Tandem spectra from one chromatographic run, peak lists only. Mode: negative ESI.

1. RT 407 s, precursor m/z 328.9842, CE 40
	203.087:100
	202.079:86
	201.072:59
	59.014:16
	141.017:9
	246.982:7
	162.983:6
	299.088:4

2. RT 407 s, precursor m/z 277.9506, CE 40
	203.087:100
	202.079:89
	201.071:47
	61.988:10
	202.055:6
	202.979:5

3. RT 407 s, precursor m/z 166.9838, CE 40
	148.974:100
	166.984:99
	111.805:22
	145.244:22
	66.149:22
	75.762:22
	63.739:22
	106.919:22
	131.216:21

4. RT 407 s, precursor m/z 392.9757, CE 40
	203.087:100
	202.079:95
	201.072:48
	61.989:7

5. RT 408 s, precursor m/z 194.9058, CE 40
	177.896:100
	70.519:39
	50.215:38
	78.413:38

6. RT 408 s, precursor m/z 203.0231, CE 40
	201.071:100
	59.014:56

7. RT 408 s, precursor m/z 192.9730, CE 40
	59.014:100
	60.500:38
	138.599:33
	54.713:33
	54.239:32
	62.792:32

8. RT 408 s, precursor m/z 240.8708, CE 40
	203.087:100
	202.079:95
	201.072:55
	240.872:11
	203.061:4

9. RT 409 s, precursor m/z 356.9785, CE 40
	203.087:100
	202.079:89
	201.072:62
	59.014:34
	192.974:20
	141.017:11
	274.978:8

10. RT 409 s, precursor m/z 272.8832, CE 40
	203.087:100
	202.079:90
	201.072:44
	116.929:26
	272.884:7

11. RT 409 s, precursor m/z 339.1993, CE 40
	202.079:100
	203.087:98
	201.072:51
	339.199:14
	183.013:6

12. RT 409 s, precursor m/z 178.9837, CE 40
	87.009:100
	161.046:69
	178.984:53
	125.024:41
	119.889:35
	99.009:32
	101.024:31
	54.001:30
	127.163:29
	59.014:29
	80.052:28

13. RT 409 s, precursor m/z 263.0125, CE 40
	202.079:100
	203.087:97
	201.072:52
	59.014:12

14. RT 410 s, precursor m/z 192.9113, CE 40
	192.912:100
	59.014:86
	174.902:47
	52.923:32

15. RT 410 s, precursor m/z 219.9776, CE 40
	203.087:100
	202.079:96
	201.072:53
	61.988:14

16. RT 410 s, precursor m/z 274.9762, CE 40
	203.087:100
	202.079:96
	201.072:53
	59.014:17
	96.970:10
	78.960:7
	192.974:7
	202.056:6

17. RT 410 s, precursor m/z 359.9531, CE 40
	203.087:100
	202.079:97
	201.071:51
	61.988:27
	143.992:8

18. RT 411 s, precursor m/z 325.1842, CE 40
	202.079:100
	203.087:100
	201.071:60
	325.186:17
	183.012:8
	202.978:4
	148.882:4

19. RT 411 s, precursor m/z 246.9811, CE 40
	203.087:100
	202.079:99
	201.071:47
	59.014:10

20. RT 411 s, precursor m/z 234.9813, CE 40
	203.087:100
	202.079:98
	201.072:58
	59.014:20
	234.981:6
	168.990:6

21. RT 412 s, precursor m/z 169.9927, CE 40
	91.044:100
	107.415:98
	110.249:90

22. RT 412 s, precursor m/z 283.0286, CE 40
	203.087:100
	202.079:87
	201.072:47
	59.014:19
	201.028:7

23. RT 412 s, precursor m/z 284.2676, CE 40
	202.079:100
	203.087:98
	201.071:45
	284.268:13
	61.989:5

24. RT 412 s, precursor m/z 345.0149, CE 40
	203.087:100
	202.079:99
	201.071:55
	59.014:30
	141.017:20
	201.093:5

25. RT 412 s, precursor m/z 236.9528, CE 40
	203.087:100
	202.079:85
	201.071:50
	116.928:27
	202.055:6
	59.014:6

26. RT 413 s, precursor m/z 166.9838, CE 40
	148.974:100
	166.984:86
	128.681:30

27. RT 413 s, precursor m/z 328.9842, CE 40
	203.087:100
	202.079:95
	201.072:54
	59.014:17
	141.017:9
	246.981:8

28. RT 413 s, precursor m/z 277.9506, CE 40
	203.087:100
	202.079:93
	201.072:51
	61.989:11
	105.858:4

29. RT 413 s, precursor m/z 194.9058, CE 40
	177.896:100
	176.360:41
	51.862:41
	73.068:41
	181.579:40
	95.604:39
	74.989:38
	55.495:35

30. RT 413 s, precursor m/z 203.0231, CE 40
	201.071:100
	59.014:59

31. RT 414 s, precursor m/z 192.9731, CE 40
	59.014:100
	128.082:35
	174.903:33

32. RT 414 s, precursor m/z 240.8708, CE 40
	203.087:100
	202.079:83
	201.071:36
	240.872:12

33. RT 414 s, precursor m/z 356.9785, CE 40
	203.087:100
	202.079:86
	201.071:55
	59.014:29
	192.973:20
	141.017:13
	274.978:9

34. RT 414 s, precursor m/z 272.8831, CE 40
	202.079:100
	203.087:99
	201.072:60
	116.929:29
	201.093:6
	272.884:6

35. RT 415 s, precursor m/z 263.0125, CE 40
	203.087:100
	202.079:99
	201.071:51
	59.014:19
	141.017:4

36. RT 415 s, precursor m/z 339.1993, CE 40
	203.087:100
	202.079:83
	201.072:47
	339.200:14
	183.013:5

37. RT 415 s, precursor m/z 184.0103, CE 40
	150.564:100
	57.359:97
	60.536:91
	50.227:87
	115.485:85

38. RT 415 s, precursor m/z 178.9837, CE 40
	87.009:100
	161.047:39
	59.014:39
	144.898:35
	71.013:32

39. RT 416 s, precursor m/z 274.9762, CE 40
	203.087:100
	202.079:88
	201.072:52
	59.014:18
	192.974:6
	78.959:6

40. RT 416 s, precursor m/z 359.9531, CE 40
	203.087:100
	202.079:98
	201.071:50
	61.988:25
	143.992:9

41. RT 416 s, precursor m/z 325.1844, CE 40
	202.079:100
	203.087:96
	201.071:52
	325.184:12
	183.013:5

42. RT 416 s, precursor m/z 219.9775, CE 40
	203.087:100
	202.079:86
	201.072:58
	61.989:14

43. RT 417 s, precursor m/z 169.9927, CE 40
	154.229:100
	167.819:89
	56.031:88
	123.509:86
	71.911:82
	114.362:77

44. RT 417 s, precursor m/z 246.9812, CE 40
	203.087:100
	202.079:86
	201.072:50
	59.014:11
	141.017:4

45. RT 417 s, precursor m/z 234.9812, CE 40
	203.087:100
	202.079:98
	201.071:53
	59.014:15
	168.990:8
	202.055:6

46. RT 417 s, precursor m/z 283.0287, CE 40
	202.079:100
	203.088:91
	201.072:44
	59.014:15
	201.026:6

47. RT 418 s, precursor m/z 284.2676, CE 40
	203.087:100
	202.079:94
	201.071:61
	284.267:8
	202.056:6
	202.978:6
	59.014:4

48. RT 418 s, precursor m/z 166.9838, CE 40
	166.984:100
	148.973:62
	115.420:26
	92.377:25
	119.481:23

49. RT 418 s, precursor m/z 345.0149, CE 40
	203.087:100
	202.079:97
	201.071:57
	59.014:31
	141.017:23

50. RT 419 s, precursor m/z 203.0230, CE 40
	201.072:100
	59.014:60
	131.068:6
	62.017:5

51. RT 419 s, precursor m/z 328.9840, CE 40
	203.087:100
	202.079:89
	201.071:54
	59.014:17
	246.982:7
	141.017:6

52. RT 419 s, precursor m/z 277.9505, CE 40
	203.087:100
	202.079:87
	201.072:48
	61.989:6

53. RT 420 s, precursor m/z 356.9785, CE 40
	203.087:100
	202.079:97
	201.071:54
	59.014:29
	192.974:13
	274.975:12
	141.017:11

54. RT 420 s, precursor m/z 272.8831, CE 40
	203.087:100
	202.079:99
	201.072:56
	116.929:16
	202.978:4

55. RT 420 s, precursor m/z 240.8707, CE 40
	203.087:100
	202.079:92
	201.072:55
	240.870:11

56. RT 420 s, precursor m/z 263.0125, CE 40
	203.087:100
	202.079:96
	201.072:54
	59.014:14

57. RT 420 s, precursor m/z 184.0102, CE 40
	148.995:100
	84.345:97
	62.969:92
	61.797:90
	53.485:88

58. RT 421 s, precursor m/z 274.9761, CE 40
	203.087:100
	202.079:95
	201.071:55
	59.014:16
	192.973:7
	96.970:5

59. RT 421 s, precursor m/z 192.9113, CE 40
	59.014:100
	192.911:68
	113.065:46
	147.821:45

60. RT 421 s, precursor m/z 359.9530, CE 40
	203.087:100
	202.079:93
	201.072:54
	61.989:26
	143.992:8

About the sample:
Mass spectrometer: Thermo Orbitrap Exploris 120
Study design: Intestinal epithelial cell-specific TIGAR knockout mice were compared with floxed control mice to test whether accumulation of 6-phosphogluconate and lactate seen in TIGAR-knockout cells is conserved in vivo. Colon tissue from three mice per genotype was analysed by untargeted metabolomics.
Method: QC scan range m/z 150-400
Run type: pooled QC
Sample: material: Colon; chromatography: HILIC; Atlantis Premier BEH Z-HILIC Column (2.1 × 100 mm, 1.7 μm)
Title: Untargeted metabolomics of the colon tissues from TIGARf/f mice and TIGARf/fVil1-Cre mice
